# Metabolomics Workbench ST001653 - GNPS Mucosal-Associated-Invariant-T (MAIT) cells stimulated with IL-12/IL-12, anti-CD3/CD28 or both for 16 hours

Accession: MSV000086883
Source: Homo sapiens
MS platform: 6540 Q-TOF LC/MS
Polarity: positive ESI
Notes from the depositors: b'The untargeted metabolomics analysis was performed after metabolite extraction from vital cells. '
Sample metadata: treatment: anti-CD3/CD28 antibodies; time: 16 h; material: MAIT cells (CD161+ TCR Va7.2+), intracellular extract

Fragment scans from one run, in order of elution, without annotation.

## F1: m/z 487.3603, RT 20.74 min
tall [over 50%]: 487.361. short [up to 10%]: 81.068	89.058	127.072	129.029	133.082	145.017	218.915	226.950	227.257	230.074	289.118	333.185	347.192	404.214	406.667	413.833	423.139.

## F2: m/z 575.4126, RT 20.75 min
tall [over 50%]: 575.412. short [up to 10%]: 85.102	133.087	176.921	188.103	227.954	236.906	299.218	304.894	370.801	374.869	406.262	409.270	422.843	442.291	459.384	483.782	515.447	542.339	558.327	559.481	569.558.

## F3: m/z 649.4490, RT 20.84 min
tall [over 50%]: 649.449.

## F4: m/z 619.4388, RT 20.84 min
tall [over 50%]: 619.438. short [up to 10%]: 89.057	177.110	178.084	181.082	192.031	192.107	208.135	350.869	409.263	484.374	486.360	516.815	547.448	548.327	561.397	563.398	579.874	585.866	587.577	587.877	599.321.

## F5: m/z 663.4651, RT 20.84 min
tall [over 50%]: 663.465. short [up to 10%]: 89.057	113.131	139.033	199.089	209.115	233.117	394.265	413.178	471.343	480.335	491.327	507.359	519.300	603.427	611.438	619.480	620.497	629.398	629.892	630.402	649.127.

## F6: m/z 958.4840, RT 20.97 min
tall [over 50%]: 804.551	805.553	958.484. medium [10 to 50%]: 621.483	806.553. short [up to 10%]: 86.095	146.982	209.123	745.476	746.471	755.534	823.520	825.544.

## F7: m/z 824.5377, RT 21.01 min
tall [over 50%]: 756.550	757.554. medium [10 to 50%]: 758.556	824.534. short [up to 10%]: 146.981	398.935	697.476	698.480.

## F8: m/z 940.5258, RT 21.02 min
tall [over 50%]: 804.549	805.554. medium [10 to 50%]: 745.474	806.554	872.535. short [up to 10%]: 746.480	873.541.

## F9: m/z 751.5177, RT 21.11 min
tall [over 50%]: 751.516. short [up to 10%]: 71.074	86.094	146.980	243.168	252.132	283.131	288.920	364.256	388.291	389.304	442.172	506.347	523.324	553.389	568.515	571.468	677.483	695.463	734.105	736.993	746.470.

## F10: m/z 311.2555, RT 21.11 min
tall [over 50%]: 83.085	311.255. medium [10 to 50%]: 90.977	98.974	124.866	146.915	166.025	227.037	280.161. short [up to 10%]: 83.113	124.904	174.149	280.203.

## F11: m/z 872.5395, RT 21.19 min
tall [over 50%]: 804.551	805.554. medium [10 to 50%]: 806.556	872.538. short [up to 10%]: 621.484	745.476.

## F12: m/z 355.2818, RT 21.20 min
tall [over 50%]: 355.282. short [up to 10%]: 72.080	82.944	90.974	147.115	147.147	158.963	173.133	184.888	220.933	239.230	242.248	254.247	269.172	288.060	297.204	298.306	312.155	325.212.

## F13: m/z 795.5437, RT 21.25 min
tall [over 50%]: 795.542. short [up to 10%]: 86.095	184.072	195.095	227.200	265.132	359.160	411.196	439.245	441.239	465.316	528.339	593.336	595.416	617.417	636.453	651.454	653.948	655.248	737.510	740.084	755.499.

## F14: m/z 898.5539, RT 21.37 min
tall [over 50%]: 830.565	831.570. medium [10 to 50%]: 832.575	898.555. short [up to 10%]: 86.097	146.979	771.490	772.497.

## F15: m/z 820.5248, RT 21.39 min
tall [over 50%]: 754.536	820.525. medium [10 to 50%]: 86.097	755.535. short [up to 10%]: 146.982	162.954	167.978	180.102	214.224	223.087	344.908	405.259	439.223	461.281	548.387	634.699	660.478	689.529	761.458	762.446	763.455	770.197.

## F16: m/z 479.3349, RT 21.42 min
tall [over 50%]: 479.333. short [up to 10%]: 60.080	85.099	89.058	108.079	126.063	142.937	148.923	149.058	151.093	265.155	307.059	329.117	339.246	341.260	355.150	363.287	388.244	394.242	404.348	441.302	444.236.

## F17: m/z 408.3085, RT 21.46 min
tall [over 50%]: 81.019. medium [10 to 50%]: 94.027	150.089	164.104	178.121	206.152	221.175	250.178	266.171. short [up to 10%]: 67.002	82.022	95.034	108.041	122.059	137.081	192.135	222.180	248.163	251.180	343.196	362.302.

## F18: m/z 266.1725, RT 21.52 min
tall [over 50%]: 98.985. medium [10 to 50%]: 84.090	85.996	129.987	180.865	201.911	233.026. short [up to 10%]: 86.061	95.043	95.053	176.994	193.777.

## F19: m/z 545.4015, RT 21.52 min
tall [over 50%]: 545.403. medium [10 to 50%]: 326.164. short [up to 10%]: 80.947	202.051	223.093	228.068	272.943	274.940	277.092	297.230	411.106	413.303	447.081	447.383	472.324	477.354	487.325	515.345	517.244	525.010	529.330	531.490.

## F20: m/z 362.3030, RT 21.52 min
tall [over 50%]: 90.976. medium [10 to 50%]: 89.058	97.101	158.960	307.267. short [up to 10%]: 126.051	262.217	321.211	346.318	362.303.

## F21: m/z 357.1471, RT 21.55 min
tall [over 50%]: 357.146. medium [10 to 50%]: 71.086	90.975	103.040. short [up to 10%]: 90.993	91.023	138.971	146.982	156.983	220.932	281.188	353.779.

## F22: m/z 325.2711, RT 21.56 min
tall [over 50%]: 325.268. medium [10 to 50%]: 60.081	86.095	91.052	124.990	147.011	186.221. short [up to 10%]: 86.119	89.061	90.975	161.130	221.153	233.169	308.701.

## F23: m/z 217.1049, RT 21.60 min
tall [over 50%]: 72.043	80.947. medium [10 to 50%]: 82.944	115.054. short [up to 10%]: 80.986	123.831	146.965.

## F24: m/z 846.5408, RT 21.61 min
tall [over 50%]: 780.551	846.542. medium [10 to 50%]: 721.473	781.550	787.465	788.464. short [up to 10%]: 146.981	226.951	438.021	567.307	675.513	676.515	691.505	703.543	781.091	802.653.

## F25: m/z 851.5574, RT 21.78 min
tall [over 50%]: 783.570. medium [10 to 50%]: 784.571	851.557. short [up to 10%]: 86.097	600.501	724.491	724.512	782.565	785.573.

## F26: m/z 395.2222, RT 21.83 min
tall [over 50%]: 313.166. medium [10 to 50%]: 112.989	127.003	127.999	155.015	155.036	156.980	157.032	158.995	170.994	173.010	175.007	181.054	187.007	187.024	191.016	195.041	195.065	199.027	314.167	315.163. short [up to 10%]: 313.107.

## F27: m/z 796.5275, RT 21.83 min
tall [over 50%]: 796.525. medium [10 to 50%]: 162.952	737.449	738.451	739.466. short [up to 10%]: 86.096	111.005	124.938	146.978	184.072	363.177	400.289	449.357	454.180	577.405	615.476	658.417	669.372	674.419	740.521	750.556	768.876.

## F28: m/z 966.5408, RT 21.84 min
tall [over 50%]: 830.565	831.569. medium [10 to 50%]: 898.555. short [up to 10%]: 346.922	647.496	648.501	726.483	771.487	830.995	831.263	831.293	832.567	833.563	899.559	966.550.

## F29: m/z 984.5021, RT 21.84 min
tall [over 50%]: 830.564	984.500. medium [10 to 50%]: 504.349	648.501	772.494	780.549	781.553	782.563	831.563	832.573	848.539	849.546	850.555	851.551	916.237. short [up to 10%]: 86.097	158.083	387.250	628.270	771.481	783.571	851.375.

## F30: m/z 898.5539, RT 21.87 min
tall [over 50%]: 830.567	831.569. medium [10 to 50%]: 832.573	898.553. short [up to 10%]: 771.495.

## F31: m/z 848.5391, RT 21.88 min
tall [over 50%]: 780.551	781.554	782.565. medium [10 to 50%]: 783.568	848.539. short [up to 10%]: 597.481	721.476	722.478	723.489.

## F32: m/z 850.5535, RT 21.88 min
tall [over 50%]: 782.565. medium [10 to 50%]: 783.569	850.553. short [up to 10%]: 599.499	723.492	784.571.

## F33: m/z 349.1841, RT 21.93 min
tall [over 50%]: 349.183. medium [10 to 50%]: 89.059	293.177. short [up to 10%]: 69.069	89.085	191.079	293.251	319.187	319.280.

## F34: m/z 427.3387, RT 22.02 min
tall [over 50%]: 427.339. medium [10 to 50%]: 90.978	107.083	158.964	279.160	361.266. short [up to 10%]: 63.045	98.974	137.097	164.967	175.110	175.805	204.111	229.188	230.951	241.137	311.292	312.295	324.354	334.815	337.206	346.210.

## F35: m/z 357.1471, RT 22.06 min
tall [over 50%]: 72.056	90.975	249.148	255.874	357.142. medium [10 to 50%]: 81.031	116.054	166.929	225.068	226.221	245.130	254.282	282.182	284.841	289.768	297.204. short [up to 10%]: 91.005	91.948	225.144	269.305	316.699	355.194.

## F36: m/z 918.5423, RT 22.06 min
tall [over 50%]: 782.566	783.563. medium [10 to 50%]: 123.118	780.545	781.556	784.572	850.546	851.561	852.552	918.553. short [up to 10%]: 107.047	226.951	354.152	510.844	629.076	647.066	785.571	791.096	849.540	853.470	860.468	887.441.

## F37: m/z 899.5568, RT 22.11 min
tall [over 50%]: 831.568. medium [10 to 50%]: 772.497	832.574	833.572	834.594	899.557. short [up to 10%]: 86.095	226.949	648.501	830.562	832.646.

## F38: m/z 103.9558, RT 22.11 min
tall [over 50%]: 62.008	62.927. medium [10 to 50%]: 60.080	65.037. short [up to 10%]: 62.959.

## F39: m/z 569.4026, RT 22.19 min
tall [over 50%]: 569.401. short [up to 10%]: 66.977	311.286	350.886	353.182	371.228	372.224	412.236	413.280	416.250	462.169	482.171	488.212	496.378	509.391	523.349	534.061.

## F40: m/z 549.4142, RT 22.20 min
tall [over 50%]: 549.412. medium [10 to 50%]: 89.057	90.975	99.118	155.142	377.265. short [up to 10%]: 117.087	155.182	278.218	281.246	288.920	323.173	345.902	377.218	395.243	415.098	504.400	507.246	513.307	516.404	517.625	527.366.

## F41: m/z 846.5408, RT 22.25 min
tall [over 50%]: 780.550. medium [10 to 50%]: 781.552	846.537. short [up to 10%]: 721.474.

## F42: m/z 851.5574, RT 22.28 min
tall [over 50%]: 783.568. medium [10 to 50%]: 784.574	851.561. short [up to 10%]: 146.982	578.519	600.507	724.490	785.574	793.476.

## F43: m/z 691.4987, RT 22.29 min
tall [over 50%]: 691.499. short [up to 10%]: 191.065	202.130	237.146	284.907	403.219	421.252	437.288	438.281	472.380	486.859	491.359	531.800	540.379	618.475	647.560	650.877	655.453	661.491	664.581	671.089	676.675.

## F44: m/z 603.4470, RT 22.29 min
tall [over 50%]: 603.446. short [up to 10%]: 76.074	127.109	221.152	242.056	250.119	251.029	269.246	275.923	311.291	323.025	349.238	356.284	365.268	388.216	398.888	399.177	534.844	569.875	571.385	572.152	585.723.

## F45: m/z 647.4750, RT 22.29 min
tall [over 50%]: 647.472. medium [10 to 50%]: 226.951. short [up to 10%]: 155.102	192.135	255.227	270.250	289.244	290.938	301.175	328.676	337.232	345.242	356.073	371.158	376.864	431.274	443.794	444.887	453.059	533.387	613.400	624.359.

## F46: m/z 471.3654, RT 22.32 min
tall [over 50%]: 471.365. short [up to 10%]: 64.978	80.056	95.086	95.103	200.955	207.101	228.893	248.135	259.930	305.121	307.181	318.790	318.906	319.795	327.227	333.185	348.846	352.254	373.145	427.521	441.793.

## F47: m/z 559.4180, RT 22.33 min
tall [over 50%]: 559.417. short [up to 10%]: 90.977	127.076	133.081	175.071	220.936	227.085	232.899	288.921	291.157	309.168	356.902	387.169	401.187	405.254	459.274	461.383	469.285	477.798	521.373	526.303	528.372.

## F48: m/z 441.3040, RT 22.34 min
tall [over 50%]: 74.057	89.059	90.976	183.061	185.890	196.141	323.229. medium [10 to 50%]: 69.067	91.010	123.043	215.023	239.891	244.823	257.108	288.920	298.331	315.263	317.161	341.324	368.794	397.308	409.301.

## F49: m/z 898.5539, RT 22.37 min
tall [over 50%]: 830.565	831.570. medium [10 to 50%]: 832.580	898.554. short [up to 10%]: 628.854	647.511	771.490	772.511	833.579	887.829.

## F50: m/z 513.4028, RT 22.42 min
tall [over 50%]: 90.064	101.094	109.062	127.111	345.238	355.285	440.848	458.289. medium [10 to 50%]: 73.063	90.977	117.093	196.065	226.950	229.179	247.162	279.084	302.269	339.229	403.202	445.181	455.310	481.361.

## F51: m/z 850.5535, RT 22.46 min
tall [over 50%]: 782.565. medium [10 to 50%]: 723.494	783.569	850.556. short [up to 10%]: 669.482	784.570	805.616.

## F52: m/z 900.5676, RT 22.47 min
tall [over 50%]: 832.583	833.584. medium [10 to 50%]: 834.591	900.567. short [up to 10%]: 649.513	835.601.

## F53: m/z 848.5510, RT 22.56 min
tall [over 50%]: 782.566	848.554. medium [10 to 50%]: 780.550	783.568	790.489. short [up to 10%]: 146.981	360.252	444.314	634.504	721.481	781.557	789.484	791.485.

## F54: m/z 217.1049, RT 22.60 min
tall [over 50%]: 122.097	135.925	217.106. medium [10 to 50%]: 80.946.

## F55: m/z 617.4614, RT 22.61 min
tall [over 50%]: 617.461. medium [10 to 50%]: 73.028	81.031	192.137	305.207. short [up to 10%]: 220.931	288.920	364.272	392.877	406.823	454.247	455.315	461.288	464.872	482.996	485.139	485.746	490.774	491.292	550.451	559.503	586.338.

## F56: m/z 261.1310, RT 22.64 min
tall [over 50%]: 261.131. medium [10 to 50%]: 217.054. short [up to 10%]: 90.975	91.000	99.080	99.111	185.013	185.064	200.199	217.106.

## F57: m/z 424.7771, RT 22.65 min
tall [over 50%]: 86.095	343.193. medium [10 to 50%]: 323.226	344.201	345.192. short [up to 10%]: 85.103	90.978	98.983	107.086	116.080	151.003	163.017	220.934	236.924	251.160	273.064	311.294	322.301	335.143	347.185	368.248	424.775.

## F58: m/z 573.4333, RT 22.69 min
tall [over 50%]: 573.433. short [up to 10%]: 143.148	195.063	223.881	277.214	343.188	355.159	361.175	367.273	411.344	440.806	457.337	489.158	491.387	505.244	509.701	541.371	541.391	551.929	558.888.

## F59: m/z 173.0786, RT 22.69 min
tall [over 50%]: 98.962	146.081. medium [10 to 50%]: 146.102	147.092	157.119. short [up to 10%]: 90.066	98.994	148.940.

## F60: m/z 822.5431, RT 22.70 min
tall [over 50%]: 822.542. medium [10 to 50%]: 251.195	369.206	440.288	458.259	502.326	509.358	550.836	609.375	696.839	763.471	764.469	765.490. short [up to 10%]: 162.954	293.169	481.201	606.356	624.509	683.311	718.371	754.538	807.560.

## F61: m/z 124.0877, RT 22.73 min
tall [over 50%]: 84.960	98.961. short [up to 10%]: 85.018.

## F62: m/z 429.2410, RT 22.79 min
tall [over 50%]: 90.977	158.961	215.890. medium [10 to 50%]: 80.948	151.143	159.065	214.091	282.277	297.830	327.217	349.168	358.164	371.163	373.158	429.240. short [up to 10%]: 86.094	172.041	242.207	319.223	349.127	367.192	397.273.

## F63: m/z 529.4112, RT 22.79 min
tall [over 50%]: 529.410. medium [10 to 50%]: 217.118. short [up to 10%]: 80.949	103.073	157.124	195.131	244.905	286.956	297.215	299.712	335.915	356.257	375.926	396.782	413.366	450.190	499.327	510.489.
